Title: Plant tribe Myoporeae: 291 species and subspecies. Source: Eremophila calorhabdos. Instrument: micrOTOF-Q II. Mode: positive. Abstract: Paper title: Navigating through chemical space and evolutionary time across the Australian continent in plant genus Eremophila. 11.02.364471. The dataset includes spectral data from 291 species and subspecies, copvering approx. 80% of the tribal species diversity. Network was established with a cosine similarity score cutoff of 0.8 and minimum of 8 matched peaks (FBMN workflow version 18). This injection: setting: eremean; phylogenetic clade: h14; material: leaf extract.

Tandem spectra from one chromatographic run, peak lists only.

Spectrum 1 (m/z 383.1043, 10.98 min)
135.0433; 667 | 136.0447; 105 | 143.0464; 113 | 149.0219; 1000 | 151.0398; 98 | 165.0551; 831 | 171.0429; 201 | 173.0653; 133 | 201.0550; 238 | 203.0728; 98 | 265.0813; 130 | 293.0770; 313 | 305.0855; 160 | 353.1029; 124

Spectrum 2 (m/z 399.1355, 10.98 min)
135.0440; 322 | 143.0491; 141 | 149.0236; 205 | 151.0754; 39 | 165.0534; 32 | 173.0594; 181 | 181.0861; 1000 | 182.0890; 99 | 195.0636; 51 | 201.0546; 298 | 202.0592; 40 | 203.0701; 61 | 369.1324; 106

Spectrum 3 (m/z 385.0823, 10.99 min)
135.0426; 361 | 136.0464; 49 | 143.0510; 61 | 149.0222; 1000 | 150.0252; 116 | 151.0387; 141 | 165.0533; 303 | 171.0443; 210 | 201.0551; 174 | 265.0856; 211 | 293.0800; 155 | 305.0816; 115 | 323.0901; 88 | 324.0913; 49

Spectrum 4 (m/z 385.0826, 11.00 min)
93.0314; 69 | 135.0441; 381 | 143.0515; 95 | 149.0237; 1000 | 150.0273; 109 | 151.0391; 149 | 165.0565; 219 | 171.0437; 255 | 173.0586; 64 | 201.0546; 137 | 265.0851; 153 | 293.0845; 173 | 305.0795; 206 | 323.0886; 105

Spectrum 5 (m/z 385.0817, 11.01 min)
135.0444; 421 | 143.0487; 110 | 149.0238; 1000 | 150.0278; 143 | 151.0419; 166 | 165.0530; 156 | 171.0428; 286 | 173.0605; 69 | 201.0558; 161 | 215.0319; 69 | 265.0872; 158 | 293.0830; 187 | 305.0799; 193 | 323.0937; 96

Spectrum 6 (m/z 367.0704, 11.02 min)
135.0437; 1000 | 136.0480; 94 | 137.0607; 56 | 143.0481; 51 | 149.0240; 350 | 150.0280; 60 | 151.0777; 648 | 165.0542; 742 | 173.0611; 144 | 181.0899; 66 | 201.0539; 82 | 333.1075; 103 | 333.1476; 63 | 339.1136; 119

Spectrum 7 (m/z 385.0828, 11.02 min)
123.0438; 50 | 135.0425; 327 | 143.0494; 96 | 149.0230; 1000 | 150.0256; 70 | 151.0381; 142 | 165.0538; 94 | 171.0454; 179 | 173.0594; 72 | 201.0553; 136 | 265.0843; 149 | 293.0797; 206 | 305.0810; 144 | 323.0903; 119

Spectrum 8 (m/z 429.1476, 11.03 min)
165.0542; 156 | 173.0591; 163 | 174.0650; 40 | 179.0338; 226 | 181.0875; 1000 | 182.0903; 86 | 195.0630; 58 | 203.0702; 148 | 205.0824; 31 | 231.0672; 237 | 232.0678; 59 | 233.0786; 34 | 399.1424; 135 | 429.1499; 108

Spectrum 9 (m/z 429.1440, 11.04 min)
165.0560; 137 | 166.0582; 52 | 173.0614; 174 | 179.0324; 239 | 181.0864; 1000 | 182.0919; 71 | 195.0686; 42 | 203.0693; 167 | 204.0714; 37 | 231.0664; 189 | 232.0692; 38 | 233.0787; 90 | 399.1420; 144 | 400.1446; 43

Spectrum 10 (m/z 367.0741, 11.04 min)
135.0436; 737 | 135.0989; 47 | 136.0475; 68 | 149.0216; 1000 | 151.0759; 758 | 165.0552; 476 | 166.0585; 81 | 173.0635; 105 | 181.0895; 74 | 189.0913; 69 | 201.0570; 128 | 203.0678; 57 | 339.1142; 99 | 339.1530; 90

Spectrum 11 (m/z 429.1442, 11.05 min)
165.0551; 149 | 166.0568; 34 | 173.0603; 150 | 179.0357; 170 | 180.0391; 38 | 181.0858; 1000 | 182.0898; 88 | 195.0658; 61 | 203.0711; 173 | 231.0668; 198 | 232.0699; 45 | 233.0810; 76 | 399.1410; 106 | 400.1500; 42

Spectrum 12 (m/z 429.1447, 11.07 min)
145.0617; 36 | 165.0542; 146 | 173.0592; 150 | 179.0340; 208 | 181.0866; 1000 | 182.0907; 126 | 195.0677; 42 | 203.0726; 135 | 231.0666; 218 | 233.0806; 69 | 368.1242; 37 | 399.1437; 129 | 400.1443; 33 | 429.1505; 110

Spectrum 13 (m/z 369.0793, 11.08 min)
135.0440; 422 | 149.0234; 1000 | 150.0254; 61 | 151.0392; 72 | 151.0756; 128 | 157.0639; 97 | 165.0549; 56 | 187.0765; 63 | 189.0545; 54 | 201.0558; 101 | 203.0697; 128 | 293.0816; 56 | 305.0793; 51 | 323.0913; 68

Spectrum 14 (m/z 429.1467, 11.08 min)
165.0561; 122 | 173.0619; 112 | 179.0338; 161 | 181.0861; 1000 | 182.0890; 84 | 195.0673; 35 | 203.0687; 161 | 231.0648; 233 | 232.0688; 34 | 233.0825; 42 | 399.1446; 110 | 429.1518; 91

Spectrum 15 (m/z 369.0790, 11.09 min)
135.0446; 302 | 149.0234; 1000 | 150.0261; 69 | 151.0395; 71 | 151.0759; 102 | 157.0652; 73 | 165.0541; 93 | 173.0601; 46 | 187.0735; 49 | 189.0538; 42 | 201.0548; 96 | 203.0703; 257 | 204.0757; 38 | 323.0959; 57

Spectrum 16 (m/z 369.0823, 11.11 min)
135.0441; 388 | 149.0233; 1000 | 150.0258; 49 | 151.0744; 97 | 165.0548; 85 | 173.0611; 83 | 187.0773; 49 | 189.0560; 49 | 201.0562; 90 | 203.0711; 584 | 204.0765; 90 | 219.0645; 57 | 305.0761; 51 | 323.0931; 79

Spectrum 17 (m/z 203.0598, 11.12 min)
91.0562; 155 | 115.0530; 256 | 117.0702; 469 | 118.0769; 65 | 121.0289; 133 | 135.0453; 224 | 145.0268; 52 | 145.0653; 569 | 147.0449; 72 | 147.1169; 47 | 149.0246; 1000 | 150.0243; 94 | 173.0608; 123 | 174.0646; 65

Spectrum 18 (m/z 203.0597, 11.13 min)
91.0540; 118 | 115.0549; 177 | 117.0708; 381 | 121.0298; 96 | 127.0561; 36 | 135.0426; 266 | 136.0495; 87 | 145.0654; 333 | 147.0490; 45 | 149.0239; 1000 | 150.0245; 103 | 172.0513; 36 | 173.0615; 276 | 174.0612; 49

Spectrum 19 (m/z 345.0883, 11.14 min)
169.0323; 59 | 212.0843; 67 | 284.0630; 381 | 312.0585; 934 | 313.0582; 154 | 313.0957; 86 | 315.0502; 62 | 316.0667; 58 | 327.0747; 85 | 329.0567; 130 | 330.0762; 1000 | 331.0865; 207 | 332.0825; 82

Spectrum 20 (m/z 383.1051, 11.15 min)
135.0441; 1000 | 136.0487; 74 | 149.0246; 63 | 165.0557; 122 | 179.0319; 106 | 203.0719; 31 | 353.0989; 91

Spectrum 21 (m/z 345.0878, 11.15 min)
148.0563; 50 | 151.0392; 42 | 284.0655; 313 | 284.1516; 54 | 285.0758; 61 | 311.0742; 46 | 312.0612; 784 | 313.0638; 102 | 314.0569; 82 | 329.0695; 46 | 330.0728; 1000 | 331.0797; 159

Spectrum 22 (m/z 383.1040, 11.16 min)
135.0441; 1000 | 136.0482; 60 | 149.0247; 48 | 165.0555; 117 | 179.0339; 123 | 203.0698; 36 | 353.1006; 94

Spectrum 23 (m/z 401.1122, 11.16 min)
135.0443; 1000 | 136.0468; 174 | 143.0484; 125 | 149.0236; 223 | 165.0536; 294 | 173.0636; 112 | 179.0342; 532 | 181.0870; 533 | 182.0919; 160 | 195.0639; 689 | 196.0677; 171 | 201.0539; 219 | 203.0679; 113 | 399.1424; 98

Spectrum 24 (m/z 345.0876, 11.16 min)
107.1179; 67 | 284.0747; 443 | 285.0621; 110 | 312.0592; 1000 | 313.0756; 155 | 329.0627; 71 | 330.0743; 883 | 331.0770; 282 | 332.0697; 70 | 332.1335; 79

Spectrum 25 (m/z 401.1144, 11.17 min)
135.0444; 1000 | 136.0484; 157 | 149.0236; 271 | 157.0632; 83 | 165.0551; 270 | 173.0615; 209 | 179.0355; 731 | 181.0862; 877 | 182.0900; 142 | 195.0654; 475 | 196.0670; 120 | 201.0548; 268 | 231.0647; 169 | 353.1006; 86

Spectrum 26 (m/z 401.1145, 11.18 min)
135.0436; 1000 | 136.0488; 164 | 149.0235; 262 | 165.0546; 339 | 173.0589; 147 | 179.0348; 811 | 181.0852; 839 | 182.0877; 156 | 195.0654; 380 | 196.0671; 113 | 201.0551; 288 | 231.0650; 192 | 353.1036; 117 | 383.1120; 122

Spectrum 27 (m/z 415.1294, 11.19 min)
81.0342; 57 | 135.0452; 94 | 149.0227; 282 | 151.0461; 61 | 161.0623; 69 | 177.0149; 141 | 181.0862; 94 | 191.0652; 72 | 195.0623; 118 | 218.0934; 135 | 247.0977; 66 | 249.1117; 1000 | 250.1128; 129 | 251.1058; 85

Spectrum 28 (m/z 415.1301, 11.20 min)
81.0336; 53 | 137.0233; 51 | 147.0392; 51 | 149.0237; 141 | 177.0153; 107 | 180.0452; 59 | 181.0858; 73 | 189.0519; 74 | 195.0649; 117 | 218.0975; 51 | 219.0639; 91 | 247.0970; 66 | 249.1129; 1000 | 250.1166; 154

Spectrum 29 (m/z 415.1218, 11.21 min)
137.0271; 77 | 149.0245; 293 | 151.0398; 97 | 165.0555; 98 | 173.0595; 82 | 177.0196; 122 | 181.0869; 185 | 195.0835; 116 | 217.0785; 87 | 219.0655; 90 | 249.1145; 1000 | 250.1074; 172 | 323.0922; 111 | 336.0917; 76

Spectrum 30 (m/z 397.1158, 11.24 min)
115.0512; 50 | 135.0431; 885 | 136.0475; 47 | 143.0514; 163 | 149.0237; 243 | 166.0625; 40 | 173.0589; 188 | 181.0860; 1000 | 182.0899; 56 | 195.0662; 657 | 201.0533; 389 | 203.0681; 80 | 338.1165; 52 | 369.1335; 156

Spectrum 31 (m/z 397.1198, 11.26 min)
135.0441; 1000 | 143.0492; 165 | 149.0240; 259 | 165.0548; 52 | 166.0626; 45 | 173.0600; 129 | 181.0862; 927 | 182.0872; 66 | 195.0655; 731 | 201.0545; 232 | 203.0683; 57 | 205.0825; 46 | 363.1206; 67 | 369.1302; 129

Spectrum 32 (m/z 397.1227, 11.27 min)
135.0438; 1000 | 136.0452; 46 | 143.0486; 111 | 149.0216; 183 | 166.0628; 46 | 173.0574; 111 | 181.0860; 747 | 195.0655; 713 | 201.0553; 261 | 239.0864; 57 | 249.1093; 44 | 326.1135; 53 | 363.1162; 46 | 369.1326; 121

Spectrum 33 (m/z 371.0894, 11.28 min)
135.0446; 367 | 145.0646; 90 | 149.0235; 1000 | 150.0277; 110 | 151.0367; 79 | 151.0721; 78 | 157.0650; 109 | 173.0595; 96 | 187.0741; 90 | 201.0554; 134 | 203.0748; 86 | 293.0827; 55 | 317.0814; 55 | 323.0918; 56

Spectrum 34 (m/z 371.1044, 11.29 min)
135.0442; 391 | 145.0649; 55 | 149.0232; 1000 | 150.0258; 102 | 151.0374; 98 | 151.0791; 57 | 157.0634; 122 | 173.0604; 75 | 187.0767; 64 | 201.0532; 98 | 203.0704; 64 | 219.0677; 50 | 305.0823; 58 | 323.0852; 71

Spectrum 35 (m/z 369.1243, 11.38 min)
135.0441; 500 | 136.0479; 57 | 149.0239; 1000 | 151.0423; 76 | 151.0758; 151 | 157.0707; 72 | 165.0581; 130 | 173.0603; 60 | 187.0742; 86 | 189.0571; 59 | 201.0578; 138 | 203.0731; 73 | 323.0924; 88 | 335.0921; 75

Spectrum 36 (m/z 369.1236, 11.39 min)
135.0447; 624 | 149.0240; 1000 | 151.0404; 61 | 151.0743; 194 | 157.0656; 138 | 165.0552; 237 | 187.0753; 82 | 189.0561; 96 | 201.0550; 151 | 203.0713; 65 | 277.0827; 54 | 293.0876; 50 | 305.0776; 111 | 323.0838; 73

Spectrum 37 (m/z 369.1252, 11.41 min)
135.0474; 574 | 136.0449; 73 | 149.0242; 1000 | 151.0438; 78 | 151.0745; 173 | 157.0672; 90 | 165.0549; 301 | 173.0580; 97 | 187.0783; 103 | 201.0535; 77 | 217.0820; 79 | 219.0800; 65 | 277.0864; 68 | 305.0840; 102

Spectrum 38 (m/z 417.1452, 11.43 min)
149.0228; 337 | 165.0557; 286 | 167.0740; 191 | 173.0584; 184 | 203.0694; 1000 | 205.0829; 207 | 215.0712; 283 | 217.0845; 215 | 233.0804; 917 | 234.0804; 141 | 251.0903; 163 | 328.0923; 361 | 349.1114; 127 | 381.1291; 118

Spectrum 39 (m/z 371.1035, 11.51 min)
129.0691; 59 | 135.0438; 371 | 136.0473; 50 | 149.0230; 1000 | 150.0251; 92 | 151.0397; 74 | 151.0769; 55 | 157.0648; 147 | 187.0766; 75 | 189.0549; 90 | 201.0559; 83 | 293.0768; 50 | 305.0790; 58 | 323.0892; 70

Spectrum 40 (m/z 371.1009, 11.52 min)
129.0680; 77 | 135.0437; 395 | 149.0236; 1000 | 150.0264; 104 | 157.0638; 177 | 173.0616; 77 | 175.0741; 86 | 187.0786; 45 | 189.0545; 61 | 201.0555; 134 | 203.0709; 51 | 265.0887; 47 | 305.0775; 73 | 323.0878; 71

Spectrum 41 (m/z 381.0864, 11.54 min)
135.0443; 1000 | 136.0492; 34 | 149.0218; 137 | 165.0544; 341 | 173.0616; 36 | 179.0337; 100 | 203.0722; 47 | 353.0983; 125

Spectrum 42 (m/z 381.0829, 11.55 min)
135.0437; 1000 | 136.0463; 47 | 149.0235; 157 | 165.0549; 399 | 179.0342; 133 | 203.0719; 37 | 233.0830; 57 | 353.1022; 113

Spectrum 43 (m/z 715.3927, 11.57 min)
71.0599; 53 | 313.1751; 177 | 331.1923; 1000 | 332.1935; 213 | 349.1996; 433 | 350.2059; 74

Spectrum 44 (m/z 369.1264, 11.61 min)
135.0443; 394 | 137.0621; 73 | 149.0232; 1000 | 151.0411; 68 | 151.0770; 75 | 157.0646; 126 | 187.0747; 75 | 189.0518; 75 | 201.0529; 208 | 203.0653; 64 | 219.0677; 56 | 293.0815; 66 | 305.0822; 54 | 323.0896; 50

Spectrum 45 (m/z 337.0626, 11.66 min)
129.0282; 49 | 135.0429; 122 | 137.0575; 189 | 149.0233; 1000 | 150.0266; 158 | 157.0231; 47 | 157.0633; 48 | 187.0352; 51 | 187.0753; 68 | 189.0833; 44 | 231.0855; 60 | 268.0707; 89 | 289.0731; 43 | 293.1120; 51

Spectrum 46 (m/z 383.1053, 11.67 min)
135.0440; 1000 | 136.0479; 89 | 149.0233; 195 | 165.0547; 354 | 166.0595; 45 | 173.0587; 39 | 179.0352; 134 | 203.0679; 40 | 233.0822; 41 | 353.1006; 98

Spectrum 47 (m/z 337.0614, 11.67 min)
129.0300; 51 | 135.0409; 110 | 137.0612; 104 | 149.0241; 1000 | 150.0244; 127 | 157.0280; 56 | 187.0371; 70 | 189.0822; 44 | 231.0854; 45 | 251.0699; 38 | 251.0984; 46 | 253.0516; 40 | 261.0841; 57 | 289.0869; 43

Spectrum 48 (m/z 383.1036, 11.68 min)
135.0444; 1000 | 136.0482; 82 | 149.0229; 168 | 165.0553; 330 | 173.0590; 31 | 179.0334; 124 | 203.0711; 38 | 233.0809; 31 | 353.1016; 74 | 354.1037; 34

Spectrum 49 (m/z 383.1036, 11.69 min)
135.0442; 1000 | 136.0481; 69 | 149.0233; 169 | 165.0547; 300 | 179.0340; 121 | 203.0705; 36 | 353.1017; 71

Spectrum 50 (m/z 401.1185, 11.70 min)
135.0454; 544 | 149.0240; 520 | 165.0552; 416 | 173.0540; 158 | 179.0342; 1000 | 180.0329; 109 | 181.0863; 151 | 187.0777; 116 | 195.0637; 481 | 201.0551; 151 | 231.0649; 170 | 323.1009; 102 | 335.0952; 135 | 353.1054; 227

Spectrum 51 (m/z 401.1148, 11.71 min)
135.0464; 595 | 149.0234; 250 | 157.0590; 115 | 165.0547; 504 | 179.0334; 1000 | 181.0925; 145 | 195.0655; 303 | 196.0709; 164 | 201.0507; 210 | 203.0710; 116 | 219.0660; 141 | 231.0649; 242 | 353.1012; 173 | 383.1072; 121

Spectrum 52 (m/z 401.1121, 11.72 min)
135.0429; 474 | 149.0233; 433 | 157.0676; 196 | 165.0551; 508 | 179.0342; 1000 | 180.0349; 109 | 187.0766; 150 | 195.0639; 142 | 201.0529; 292 | 203.0768; 128 | 231.0647; 295 | 335.0884; 119 | 353.1026; 110 | 365.0991; 107

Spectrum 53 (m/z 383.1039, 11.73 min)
135.0443; 1000 | 136.0480; 76 | 149.0242; 103 | 165.0551; 210 | 179.0341; 108 | 353.1016; 70

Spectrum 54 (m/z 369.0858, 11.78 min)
135.0438; 628 | 149.0241; 1000 | 151.0394; 153 | 151.0778; 250 | 161.0538; 167 | 165.0547; 116 | 173.0610; 186 | 177.0169; 263 | 179.0358; 234 | 189.0541; 174 | 201.0568; 125 | 203.0710; 125 | 219.0636; 168 | 317.0852; 109

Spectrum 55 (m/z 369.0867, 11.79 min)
81.0358; 189 | 135.0447; 501 | 137.0241; 346 | 149.0232; 1000 | 151.0356; 226 | 151.0722; 180 | 161.0589; 199 | 173.0607; 145 | 177.0180; 518 | 179.0341; 176 | 189.0542; 122 | 201.0562; 138 | 203.0699; 119 | 219.0636; 297

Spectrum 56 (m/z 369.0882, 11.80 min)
81.0333; 192 | 133.0664; 172 | 135.0435; 583 | 137.0238; 288 | 149.0242; 1000 | 151.0380; 284 | 151.0751; 260 | 161.0602; 321 | 173.0597; 172 | 177.0178; 922 | 189.0551; 171 | 201.0563; 305 | 203.0693; 160 | 219.0653; 299

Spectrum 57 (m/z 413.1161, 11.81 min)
81.0320; 134 | 135.0454; 125 | 149.0236; 287 | 151.0742; 103 | 165.0541; 1000 | 166.0619; 98 | 179.0382; 192 | 201.0624; 55 | 203.0708; 61 | 231.0674; 92 | 232.0584; 56 | 291.0970; 53 | 296.1015; 59 | 383.1032; 55

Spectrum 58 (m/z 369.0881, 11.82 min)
81.0324; 419 | 121.0262; 210 | 135.0456; 525 | 137.0246; 491 | 147.0473; 213 | 149.0238; 1000 | 151.0416; 263 | 151.0751; 408 | 161.0594; 536 | 173.0616; 305 | 177.0177; 996 | 179.0360; 280 | 201.0542; 299 | 219.0685; 534

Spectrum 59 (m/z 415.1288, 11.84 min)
81.0307; 133 | 135.0437; 148 | 136.0494; 91 | 149.0234; 1000 | 151.0735; 298 | 165.0553; 575 | 166.0553; 125 | 173.0596; 125 | 179.0339; 165 | 201.0591; 166 | 203.0661; 193 | 203.1042; 184 | 308.1010; 97 | 339.1263; 93

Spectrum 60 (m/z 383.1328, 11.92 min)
135.0444; 1000 | 136.0472; 87 | 149.0250; 82 | 165.0550; 217 | 179.0337; 151 | 353.0993; 97
